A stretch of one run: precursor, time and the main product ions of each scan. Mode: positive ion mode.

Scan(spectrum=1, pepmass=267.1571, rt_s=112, mass_to_charge=[123.082,166.043,173.099,175.038,223.170,248.128,248.172,250.152,267.156], rel_int=[31.8,20.9,25.5,25.5,21.8,23.6,20.9,23.6,100.0])

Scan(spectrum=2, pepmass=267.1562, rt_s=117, mass_to_charge=[169.028,207.075,233.159,249.140,267.156], rel_int=[23.9,33.9,22.9,42.2,100.0])

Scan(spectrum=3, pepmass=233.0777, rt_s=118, mass_to_charge=[123.083,152.075,189.045,199.141,211.921,215.099,216.128,221.072,233.078], rel_int=[22.6,15.5,9.5,15.5,16.1,13.7,11.9,3.6,100.0])

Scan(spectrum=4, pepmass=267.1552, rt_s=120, mass_to_charge=[107.090,137.094,147.108,149.093,165.085,189.130,233.153,249.149,251.130,267.157], rel_int=[32.2,25.9,19.6,19.6,24.1,22.3,28.6,20.5,13.4,100.0])

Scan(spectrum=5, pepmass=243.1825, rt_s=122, mass_to_charge=[85.082,99.045,102.092,123.116,123.129,142.134,183.102,203.069,225.165,243.185], rel_int=[18.1,24.7,98.3,30.8,15.4,24.7,19.2,19.8,17.6,100.0])

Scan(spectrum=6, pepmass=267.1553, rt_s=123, mass_to_charge=[126.063,147.077,151.050,191.077,213.056,230.927,232.928,244.929,249.149,267.157], rel_int=[15.6,14.8,13.3,13.3,13.3,16.3,11.9,21.5,23.0,100.0])

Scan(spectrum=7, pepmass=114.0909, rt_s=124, mass_to_charge=[113.965,114.092,114.127], rel_int=[23.7,100.0,20.0])

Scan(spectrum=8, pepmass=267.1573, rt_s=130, mass_to_charge=[181.158,199.095,225.164,231.162,231.872,242.207,249.164,251.152,259.036,267.156], rel_int=[27.1,13.9,19.7,16.4,13.1,26.2,21.3,13.1,20.5,100.0])

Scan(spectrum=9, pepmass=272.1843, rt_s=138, mass_to_charge=[95.030,202.116,209.043,215.031,234.954,248.935,252.960,258.172,272.185], rel_int=[15.5,14.7,15.5,19.4,20.2,28.7,13.2,22.5,100.0])

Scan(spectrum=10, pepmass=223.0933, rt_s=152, mass_to_charge=[99.047,134.941,151.037,165.131,179.111,203.998,205.029,205.066,205.146,223.095], rel_int=[25.0,23.1,25.0,19.4,18.5,20.4,24.1,14.8,25.0,100.0])

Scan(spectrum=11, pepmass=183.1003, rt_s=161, mass_to_charge=[113.967,123.082,125.057,131.976,140.050,147.967,152.047,159.970,163.070,183.098], rel_int=[22.3,18.0,20.9,19.4,23.7,21.6,30.2,37.4,20.1,100.0])

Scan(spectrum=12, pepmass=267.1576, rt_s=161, mass_to_charge=[102.083,145.103,189.127,249.098,249.155,249.186,251.130,265.143], rel_int=[85.1,96.3,85.1,100.0,88.9,77.7,77.7,66.6])

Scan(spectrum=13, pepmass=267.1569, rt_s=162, mass_to_charge=[97.067,136.070,159.081,195.134,202.111,207.133,229.003,249.067,251.802,267.156], rel_int=[24.8,26.6,39.5,20.2,23.9,21.1,26.6,18.3,9.2,100.0])

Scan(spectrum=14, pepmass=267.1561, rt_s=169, mass_to_charge=[87.040,123.080,123.122,148.088,234.954,249.064,249.140,251.143,254.906,267.156], rel_int=[22.9,12.9,25.0,25.0,17.9,20.7,13.6,15.7,17.9,100.0])

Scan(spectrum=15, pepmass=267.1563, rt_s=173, mass_to_charge=[96.930,148.920,229.066,235.006,249.133,267.153], rel_int=[36.0,9.4,27.3,13.7,13.7,100.0])

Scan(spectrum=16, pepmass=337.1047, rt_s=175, mass_to_charge=[101.057,193.053,203.049,259.027,277.147,277.213,311.165,320.894,335.165,337.106], rel_int=[9.4,7.5,6.4,4.5,9.4,9.4,6.4,8.6,10.2,100.0])

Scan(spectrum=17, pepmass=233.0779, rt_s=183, mass_to_charge=[123.043,170.021,197.123,219.142,227.081,233.080], rel_int=[13.8,15.6,19.8,12.6,12.0,100.0])

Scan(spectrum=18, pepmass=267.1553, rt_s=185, mass_to_charge=[123.113,164.083,165.984,195.145,203.146,209.115,229.069,249.153,265.145,267.154], rel_int=[19.9,19.3,15.2,24.0,11.1,15.2,13.5,16.4,12.9,100.0])

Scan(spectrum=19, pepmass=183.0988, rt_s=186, mass_to_charge=[95.090,97.972,102.089,143.071,149.064,151.067,155.073,159.970,165.054,183.101], rel_int=[18.9,27.3,17.4,18.9,18.9,22.7,22.0,34.1,22.7,100.0])

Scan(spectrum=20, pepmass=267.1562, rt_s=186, mass_to_charge=[134.020,206.783,215.023,233.071,246.065,249.102,249.155,250.102,267.155], rel_int=[29.6,15.7,28.7,16.7,24.1,11.1,28.7,25.9,100.0])

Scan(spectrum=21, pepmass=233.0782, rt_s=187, mass_to_charge=[157.103,168.061,168.930,181.043,199.034,210.177,215.075,217.103,217.139,233.080], rel_int=[7.4,16.4,10.1,13.2,10.6,14.8,19.0,13.2,16.4,100.0])

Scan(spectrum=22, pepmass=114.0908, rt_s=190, mass_to_charge=[79.053,114.092], rel_int=[5.7,100.0])

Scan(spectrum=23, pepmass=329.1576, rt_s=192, mass_to_charge=[105.037,145.050,149.055,173.065,195.137,226.032,237.157,243.113,254.172,329.158], rel_int=[7.8,11.4,7.5,8.9,7.8,9.7,8.9,7.8,7.5,100.0])

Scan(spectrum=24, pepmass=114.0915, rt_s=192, mass_to_charge=[114.090,114.131,114.276], rel_int=[100.0,22.8,15.8])

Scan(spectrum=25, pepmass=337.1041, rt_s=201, mass_to_charge=[195.134,223.173,242.124,261.914,287.032,294.868,295.097,318.129,334.926,337.106], rel_int=[12.2,14.4,17.7,12.7,16.0,16.0,14.4,11.6,6.1,100.0])

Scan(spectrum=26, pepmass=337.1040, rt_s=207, mass_to_charge=[101.059,145.048,173.154,215.052,223.090,282.977,310.885,335.187,335.228,337.101], rel_int=[24.6,24.6,21.9,19.3,25.4,18.4,22.8,24.6,19.3,100.0])

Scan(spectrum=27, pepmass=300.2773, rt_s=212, mass_to_charge=[111.082,140.145,141.148,156.916,193.119,235.166,258.156,259.159,263.734,300.277], rel_int=[22.4,67.8,24.5,23.1,23.1,32.2,22.4,23.8,32.9,100.0])

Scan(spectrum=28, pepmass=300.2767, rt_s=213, mass_to_charge=[140.146,140.182,141.144,150.991,171.127,209.133,235.165,263.731,276.926,300.279], rel_int=[45.8,21.5,24.3,21.5,27.1,20.1,26.4,21.5,21.5,100.0])

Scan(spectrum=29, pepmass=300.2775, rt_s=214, mass_to_charge=[99.045,137.132,140.144,192.990,198.967,214.979,221.140,254.986,263.734,300.281], rel_int=[29.5,27.1,54.9,22.1,21.3,21.3,29.5,27.9,25.4,100.0])

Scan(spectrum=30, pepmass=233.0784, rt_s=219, mass_to_charge=[139.076,191.967,217.142,223.084,233.079], rel_int=[16.3,8.7,11.4,17.9,100.0])

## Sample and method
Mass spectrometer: maXis
Run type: blank
Method: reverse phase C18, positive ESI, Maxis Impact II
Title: Lululemon clothes study
Keywords: clothes, beauty
